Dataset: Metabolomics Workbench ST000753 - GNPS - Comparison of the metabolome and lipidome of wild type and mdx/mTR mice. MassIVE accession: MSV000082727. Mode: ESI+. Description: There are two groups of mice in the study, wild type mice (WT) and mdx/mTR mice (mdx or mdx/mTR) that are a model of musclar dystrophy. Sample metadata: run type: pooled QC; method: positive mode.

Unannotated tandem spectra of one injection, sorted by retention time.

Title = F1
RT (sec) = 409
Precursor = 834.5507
Ion m/z, Intensity
184.0724, 100
831.9381, 28
125.0000, 11
524.3710, 8
184.8570, 6
184.9612, 6
185.1676, 5
86.0978, 5
185.0660, 4
550.3290, 4
651.5338, 3
506.3602, 3

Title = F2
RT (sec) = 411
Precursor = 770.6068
Ion m/z, Intensity
770.6014, 100
629.5397, 18
184.0728, 15
628.5359, 2
627.5464, 1

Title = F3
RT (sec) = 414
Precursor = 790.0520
Ion m/z, Intensity
184.0734, 100
185.0763, 28
186.0784, 25
649.5205, 18
605.5732, 5
651.5158, 5
787.0565, 4
124.9970, 4
787.0989, 3
605.5329, 3

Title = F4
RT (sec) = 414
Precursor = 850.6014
Ion m/z, Intensity
850.6096, 100
792.5540, 36
651.5340, 33
184.0732, 4
665.5521, 1
791.4781, 1
185.0758, 1

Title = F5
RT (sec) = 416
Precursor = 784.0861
Ion m/z, Intensity
184.0722, 100
185.0757, 13
724.5231, 7
782.0583, 5
756.5435, 5
124.9976, 4
757.5488, 3
782.1748, 2
760.5944, 2
628.5517, 2
601.5017, 2

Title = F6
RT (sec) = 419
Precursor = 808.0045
Ion m/z, Intensity
184.0727, 100
652.5343, 48
185.0769, 12
666.5497, 11
749.5066, 10
749.5820, 9
787.6075, 7
625.5115, 6
653.5374, 6
786.6112, 5
124.9993, 4
788.6154, 4
761.5779, 4
651.5345, 3
603.5280, 3

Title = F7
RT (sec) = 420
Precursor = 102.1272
Ion m/z, Intensity
60.0478, 100
102.1291, 99
60.0836, 20
58.0694, 2

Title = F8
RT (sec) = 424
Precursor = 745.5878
Ion m/z, Intensity
604.5380, 100
184.0734, 12
603.5347, 10

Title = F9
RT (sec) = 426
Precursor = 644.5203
Ion m/z, Intensity
644.5182, 100
299.2573, 63
627.5026, 20
311.2356, 13
385.2704, 12
609.4812, 11
293.2315, 8
459.2769, 4
173.1362, 3
159.1125, 2
157.0993, 1
197.1345, 1

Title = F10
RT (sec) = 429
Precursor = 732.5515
Ion m/z, Intensity
732.5593, 100
591.5345, 38
184.0733, 16
185.0777, 1

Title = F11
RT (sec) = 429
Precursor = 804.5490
Ion m/z, Intensity
804.5594, 100
746.6042, 89
184.0733, 16
635.5384, 6

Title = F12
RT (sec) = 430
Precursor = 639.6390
Ion m/z, Intensity
639.6423, 100
88.1139, 32
622.3214, 27
622.3052, 23
534.5317, 19
264.2620, 15
622.3528, 9
552.5380, 7
566.2470, 5
509.1838, 5
534.5056, 3
510.1945, 2
604.5703, 2

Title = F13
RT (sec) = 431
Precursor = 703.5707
Ion m/z, Intensity
340.2927, 100
562.5261, 68
339.2890, 68
364.2608, 45
313.2740, 41
365.2639, 40
314.2770, 38
391.2805, 25
390.2762, 23
685.5377, 9
463.3018, 8
561.5241, 6
462.2977, 5
184.0725, 4
312.2608, 4
279.2691, 4
311.2568, 4
267.2870, 3

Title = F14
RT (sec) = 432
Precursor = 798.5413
Ion m/z, Intensity
798.5453, 100
755.4990, 13
657.5475, 11
184.0732, 3
780.6346, 2
655.5564, 2
656.5600, 1
629.5493, 1
487.2201, 1
618.5836, 1
600.5706, 1
675.5312, 1
185.0768, 1
164.0083, 1
635.5336, 1

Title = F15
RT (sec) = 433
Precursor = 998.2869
Ion m/z, Intensity
998.2894, 100
371.1009, 16
355.0679, 12
429.0882, 11
445.1195, 11
963.2561, 10
503.1084, 5
341.0187, 4
281.0524, 3
519.1348, 2
266.9980, 2
981.5670, 1
947.2165, 1
223.0653, 1
415.0390, 1
297.0889, 1
725.1606, 1
221.0800, 1

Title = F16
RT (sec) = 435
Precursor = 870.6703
Ion m/z, Intensity
812.6151, 100
729.5778, 27
785.5807, 12
184.0723, 8
685.6085, 4
811.5192, 3
687.5312, 2

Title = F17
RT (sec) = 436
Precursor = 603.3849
Ion m/z, Intensity
557.4558, 100
299.2505, 73
324.1861, 19

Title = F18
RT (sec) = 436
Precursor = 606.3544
Ion m/z, Intensity
279.1141, 100
336.1806, 95
280.1173, 85
335.1771, 65
272.2087, 45
223.0515, 39
550.2561, 37
271.2054, 35
494.1920, 25
224.0544, 20
297.1254, 17
215.1429, 16
298.1280, 15
343.0862, 14
216.1458, 13
344.0890, 12
241.0623, 12
604.3852, 11

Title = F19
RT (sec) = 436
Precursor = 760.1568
Ion m/z, Intensity
184.0725, 100
185.0750, 2
124.9980, 2
619.5557, 2

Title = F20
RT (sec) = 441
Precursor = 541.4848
Ion m/z, Intensity
523.4721, 100
313.2777, 45
285.2430, 16
541.4846, 9
524.5298, 5
71.0881, 3
524.4830, 3
59.0671, 3
285.2311, 2
285.2555, 2

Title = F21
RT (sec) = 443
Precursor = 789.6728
Ion m/z, Intensity
184.0724, 100
185.0753, 41
787.1004, 16
124.9995, 7
525.3719, 3

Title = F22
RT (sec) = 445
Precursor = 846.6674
Ion m/z, Intensity
788.6152, 100
705.5799, 55
184.0728, 10
661.6089, 2

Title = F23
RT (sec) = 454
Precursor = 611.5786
Ion m/z, Intensity
576.5052, 100
314.2770, 50
313.2735, 49
338.2771, 42
337.2737, 34
594.5173, 9
340.2917, 4
312.2613, 4
339.2884, 4
311.2580, 3
263.2350, 3
264.2396, 3
575.5013, 3

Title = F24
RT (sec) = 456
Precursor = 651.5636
Ion m/z, Intensity
59.0631, 100
354.2649, 29
379.2881, 26
633.5939, 23
574.4967, 20
634.5198, 20
634.5901, 20
339.2880, 12
601.5240, 11
157.0995, 10
408.3096, 9
634.6354, 9
633.3986, 9
550.5482, 8
246.2426, 7
403.2389, 7
337.2818, 6
546.4839, 5

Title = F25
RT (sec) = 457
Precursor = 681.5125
Ion m/z, Intensity
664.4560, 100
608.3952, 44
552.3330, 25
496.2707, 17
495.2664, 9
551.3289, 8
607.3915, 7
440.2078, 4
663.4517, 4
439.2037, 2

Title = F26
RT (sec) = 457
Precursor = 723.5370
Ion m/z, Intensity
663.4529, 100
607.3895, 23
551.3271, 14
495.2640, 9
664.4529, 3
641.5129, 3
59.0625, 3

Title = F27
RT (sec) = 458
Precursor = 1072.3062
Ion m/z, Intensity
1072.3086, 100
371.1019, 14
355.0686, 12
445.1182, 9
1037.2793, 9
429.0872, 8
503.1040, 4
281.0532, 4
341.0183, 3
577.1204, 2
665.4586, 2
519.1431, 2
664.4473, 2
663.4708, 1
1021.2103, 1
1021.2469, 1
681.4741, 1
1012.6167, 1

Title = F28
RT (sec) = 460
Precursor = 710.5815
Ion m/z, Intensity
365.3049, 100
693.5494, 51
665.4617, 49
385.2716, 30
675.5563, 26
669.4622, 16
609.4087, 11
675.5220, 10
411.3183, 8
669.2250, 8
553.3427, 8
311.2382, 7
661.6062, 7
609.3849, 6
642.5179, 6
437.3338, 6
669.2581, 6
552.3424, 5

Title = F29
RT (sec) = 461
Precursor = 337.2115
Ion m/z, Intensity
59.0631, 100
337.2108, 61
279.1026, 3
95.0857, 2

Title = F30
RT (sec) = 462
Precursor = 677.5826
Ion m/z, Intensity
677.5796, 100
59.0629, 16
579.5269, 5
379.2901, 2
660.5338, 2
380.2864, 1
380.2988, 1
600.5263, 1
600.4923, 1
659.6404, 1
381.3137, 1
407.2680, 1
351.2195, 1

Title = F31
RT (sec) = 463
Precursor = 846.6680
Ion m/z, Intensity
788.6165, 100
184.0721, 14
661.6071, 6
787.5499, 5
790.5479, 3
787.5848, 2
705.5839, 2

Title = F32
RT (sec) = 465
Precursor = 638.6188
Ion m/z, Intensity
603.5211, 100
638.6168, 44
621.5388, 26
620.5969, 16
621.3111, 14
314.2740, 13
341.2920, 9
338.2771, 9
339.2808, 9
365.2963, 7
315.2825, 7
264.2680, 6
313.2831, 6
602.5814, 6
283.2568, 5
337.2784, 5
364.2872, 4
340.2872, 4

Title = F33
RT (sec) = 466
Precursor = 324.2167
Ion m/z, Intensity
324.2166, 100
279.1596, 68
205.0830, 55
149.0231, 50
289.1507, 9

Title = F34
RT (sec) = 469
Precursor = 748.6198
Ion m/z, Intensity
748.6125, 100
607.5646, 59
184.0724, 14
385.2708, 1

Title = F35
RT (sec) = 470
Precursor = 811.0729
Ion m/z, Intensity
792.6708, 100
630.6183, 40
264.2674, 25
612.6073, 13
751.5829, 11
627.5868, 8
793.6795, 6
648.6337, 6
184.0711, 3

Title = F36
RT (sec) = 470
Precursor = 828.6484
Ion m/z, Intensity
828.6476, 100
769.4742, 35
645.4854, 30
793.6155, 21
197.0801, 11
811.6749, 10
184.0734, 10
666.6371, 7
810.6722, 7
648.6194, 5
793.6839, 4
785.5326, 4
810.6979, 3
811.6098, 3
623.4954, 3
631.6166, 3
687.5640, 3
785.5645, 2

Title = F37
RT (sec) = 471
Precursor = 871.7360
Ion m/z, Intensity
813.6816, 100
871.7384, 26
184.0724, 14
593.5031, 14
592.4966, 12
301.1406, 9
302.1433, 8
591.4937, 4
811.6685, 3
303.1440, 3

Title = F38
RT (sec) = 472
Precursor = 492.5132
Ion m/z, Intensity
492.5122, 100
102.1285, 21
410.4384, 18
391.2845, 6
475.2997, 3
100.1127, 2
149.0259, 2
410.4153, 2
391.3060, 2
60.0867, 2
475.2781, 1
101.1097, 1
101.1178, 1

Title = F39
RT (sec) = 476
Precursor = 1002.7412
Ion m/z, Intensity
1002.7496, 100
623.5032, 97
282.2783, 61
391.2827, 23
612.5554, 18
577.5197, 7
313.2738, 3
339.2882, 3
279.1606, 2

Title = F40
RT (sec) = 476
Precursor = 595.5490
Ion m/z, Intensity
577.5219, 100
313.2739, 68
577.5695, 65
339.2884, 55
265.2693, 21
264.2679, 20
559.5656, 8
283.2828, 3
239.2353, 3
282.2766, 2
547.5623, 2

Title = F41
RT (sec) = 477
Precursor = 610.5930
Ion m/z, Intensity
575.5073, 100
313.2744, 69
337.2736, 44
326.3047, 42
354.3402, 40
593.5726, 24
593.5428, 24
339.2883, 23
355.0692, 21
59.0633, 19
575.4787, 18
575.5608, 15
311.2578, 14
577.5136, 13
577.5313, 11
519.5087, 10
543.5096, 7
575.6031, 6

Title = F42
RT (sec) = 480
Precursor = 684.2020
Ion m/z, Intensity
684.2009, 100
429.0882, 32
341.0171, 19
355.0686, 13
221.0831, 6
281.0497, 4
207.0312, 3
400.9836, 2
266.9985, 2
147.0651, 1
295.1014, 1
489.0583, 1
475.0044, 1
445.1176, 1
324.9847, 1

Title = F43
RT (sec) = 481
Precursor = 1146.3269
Ion m/z, Intensity
1146.3237, 100
371.0993, 11
355.0712, 10
1111.2916, 10
429.0907, 9
445.1174, 7
503.1012, 4
281.0520, 3
341.0167, 2
577.1337, 2
1095.2570, 2
519.1457, 1
651.1279, 1
266.9921, 1
1095.2802, 1
221.0877, 1
519.1251, 1
816.6486, 1

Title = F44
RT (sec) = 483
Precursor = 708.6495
Ion m/z, Intensity
708.6586, 100
663.4557, 44
88.1129, 38
607.3890, 16
551.3380, 16
495.2660, 7
184.0764, 6
88.0770, 4
439.2137, 4
673.6342, 4
691.6163, 3
691.6623, 3
495.2889, 3
603.5870, 3
648.4525, 3
667.2259, 3
691.5055, 3
430.2344, 3

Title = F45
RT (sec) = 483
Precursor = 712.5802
Ion m/z, Intensity
367.3198, 100
695.5633, 48
385.2717, 27
439.3385, 26
565.5234, 22
677.5588, 16
311.2386, 13
293.2250, 11
425.3303, 10
551.5057, 8
453.3583, 7
644.5331, 7
537.4884, 6
671.2272, 6
677.5233, 5
710.2976, 5
644.5102, 5
677.6365, 5

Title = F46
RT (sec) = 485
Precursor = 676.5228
Ion m/z, Intensity
616.1717, 100
389.3008, 55
641.5670, 54
659.5540, 51
659.5790, 36
197.0821, 34
327.3000, 33
659.4979, 22
641.5984, 18
339.2804, 16
641.5345, 15
303.2610, 12
667.5034, 9
659.5244, 9
658.6609, 9
282.2839, 9
436.2918, 7
109.1033, 4

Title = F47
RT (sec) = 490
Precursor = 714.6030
Ion m/z, Intensity
714.6081, 100
697.5787, 26
387.2865, 18
679.5656, 17
367.3137, 15
313.2560, 5
201.1602, 3
341.3038, 3
599.5103, 2
339.2874, 2
295.2374, 1
436.3428, 1
135.1133, 1
647.6481, 1
287.2379, 1
173.1369, 1
255.2177, 1
159.1209, 1

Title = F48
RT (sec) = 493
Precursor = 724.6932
Ion m/z, Intensity
664.4543, 100
724.6885, 49
608.3945, 15
607.3848, 10
552.3334, 9
663.4602, 8
663.4324, 4
496.2740, 4
495.2652, 3
59.0616, 3
361.2650, 3
707.6670, 2

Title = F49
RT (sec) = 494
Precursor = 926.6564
Ion m/z, Intensity
926.6505, 100
508.3683, 18
866.6487, 8
868.6711, 5
448.3477, 4
866.6050, 3
868.7073, 1
866.6968, 1
628.4001, 1
810.6063, 1
743.5470, 1
891.6838, 1
866.5545, 1
850.6446, 1
823.6602, 1
448.3770, 1

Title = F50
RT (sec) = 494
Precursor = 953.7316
Ion m/z, Intensity
953.7408, 100
675.5399, 5
893.6289, 4
918.7353, 3
852.6744, 3
413.2615, 2
850.6590, 1
837.6964, 1
823.6541, 1
548.5482, 1
59.0679, 1

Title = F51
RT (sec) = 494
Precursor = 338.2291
Ion m/z, Intensity
59.0628, 100
60.0829, 21
60.0653, 14
149.0183, 11
321.3178, 9
321.2963, 5
277.9945, 4
280.1743, 3
279.0887, 3

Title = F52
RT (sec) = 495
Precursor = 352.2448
Ion m/z, Intensity
74.0982, 100
352.2459, 66
335.2982, 4
279.0851, 3
204.1333, 3
86.0947, 2

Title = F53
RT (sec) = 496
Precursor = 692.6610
Ion m/z, Intensity
692.6610, 100
414.2660, 81
413.2658, 54
301.1408, 27
421.3296, 26
573.4861, 23
302.1461, 17
395.3142, 16
577.5187, 11
675.5566, 7
59.0622, 6
657.5679, 5
675.5894, 5
601.5237, 4
237.2212, 3
393.3049, 3
675.6226, 3
657.6039, 3

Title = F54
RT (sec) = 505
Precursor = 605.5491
Ion m/z, Intensity
265.2696, 100
264.2682, 94
587.5955, 40
283.2825, 14
282.2771, 13
252.2654, 10
253.2697, 9
575.5945, 8
279.1112, 5
341.3593, 5
267.2651, 4

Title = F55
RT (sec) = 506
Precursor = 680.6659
Ion m/z, Intensity
663.4523, 100
575.5032, 44
607.3910, 30
381.2994, 26
409.3306, 26
407.3143, 20
551.3274, 20
383.3152, 17
495.2668, 15
59.0624, 8
547.4735, 4
439.2029, 3
435.3457, 3
604.5984, 3
603.5320, 3

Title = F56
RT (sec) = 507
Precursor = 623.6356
Ion m/z, Intensity
605.6049, 100
264.2676, 22
265.2710, 19
587.5941, 12
282.2784, 3
283.2806, 2
575.5965, 2
252.2672, 2

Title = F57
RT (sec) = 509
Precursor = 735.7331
Ion m/z, Intensity
735.7313, 100
88.1132, 21
184.0719, 16
630.6159, 16
648.6216, 5
264.2700, 3
185.0746, 3
612.6183, 1
648.6577, 1
733.2463, 1
733.4105, 1
733.1855, 1

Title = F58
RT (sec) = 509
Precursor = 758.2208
Ion m/z, Intensity
758.2202, 100
281.0507, 22
503.1067, 20
429.0877, 14
341.0181, 10
355.0705, 8
415.0361, 7
221.0833, 5
147.0645, 2
207.0315, 2
184.0724, 2
326.9662, 2
295.1032, 2
755.8036, 1
741.1989, 1
266.9984, 1
475.0026, 1
369.1228, 1

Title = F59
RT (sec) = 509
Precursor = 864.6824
Ion m/z, Intensity
864.6812, 100
806.5687, 54
184.0720, 5
782.5651, 3
805.6090, 2
805.6438, 1

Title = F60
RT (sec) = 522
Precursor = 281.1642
Ion m/z, Intensity
151.0276, 100
150.0258, 86
149.0219, 54
281.1641, 25
207.0899, 19
206.0892, 11
205.0865, 6
122.0305, 3
121.0304, 3
123.0349, 2
